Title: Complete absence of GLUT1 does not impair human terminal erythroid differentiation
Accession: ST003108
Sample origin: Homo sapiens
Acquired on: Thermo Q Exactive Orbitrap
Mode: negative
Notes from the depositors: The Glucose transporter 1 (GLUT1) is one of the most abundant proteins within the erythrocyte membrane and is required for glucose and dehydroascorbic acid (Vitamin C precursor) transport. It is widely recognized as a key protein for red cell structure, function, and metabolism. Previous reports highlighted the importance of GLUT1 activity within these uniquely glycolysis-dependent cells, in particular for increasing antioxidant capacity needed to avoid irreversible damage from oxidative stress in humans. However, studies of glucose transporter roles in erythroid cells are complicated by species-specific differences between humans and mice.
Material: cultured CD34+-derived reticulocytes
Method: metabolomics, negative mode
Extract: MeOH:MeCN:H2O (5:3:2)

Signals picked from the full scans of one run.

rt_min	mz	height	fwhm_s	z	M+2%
1.78	163.0752	1.4e4	3	-	-
1.78	95.0235	8.5e3	11	-	-
1.78	301.1203	7.3e3	4	-	-
1.78	113.0229	6.8e3	9	-	-
1.78	169.1586	4.8e3	2	-	-
1.78	82.0394	4.8e3	7	-	-
1.78	72.9915	4.3e3	3	-	-
1.78	118.0395	4.3e3	3	-	-
1.78	169.0647	4.1e3	17	-	-
1.78	150.0548	3.8e3	8	-	-
1.78	209.0844	3.6e3	4	-	-
1.78	132.9220	3.4e3	5	-	-
1.78	286.9371	3.3e3	4	-	-
1.78	285.1341	3.2e3	7	-	-
1.79	300.0434	3.6e4	6	1	-
1.79	301.0407	3.0e4	6	-	-
1.79	353.0316	2.9e4	4	-	-
1.79	297.1341	1.6e4	2	-	-
1.79	355.0283	1.4e4	4	-	-
1.79	375.0523	1.2e4	6	-	-
1.79	375.0402	9.5e3	6	-	-
1.79	341.0016	9.1e3	7	-	-
1.79	363.0605	7.8e3	4	-	-
1.79	380.0504	6.7e3	4	-	-
1.79	435.0193	5.7e3	4	-	-
1.79	450.9935	5.2e3	3	-	-
1.79	154.9950	4.7e3	7	-	-
1.79	168.0291	4.6e3	3	-	-
1.79	130.9562	4.0e3	6	-	-
1.79	150.9876	3.6e3	9	-	-
1.79	240.9450	3.5e3	5	-	-
1.79	323.0300	3.3e3	3	-	-
1.79	277.0336	3.2e3	4	-	-
1.79	279.1269	2.9e3	3	-	-
1.79	318.9794	5.6e4	2	-	-
1.79	199.1331	5.4e4	6	1	-
1.79	583.3596	4.9e4	2	-	-
1.79	367.0315	3.9e4	6	1	-
1.79	249.1527	2.3e4	2	-	-
1.79	377.0214	2.1e4	5	1	-
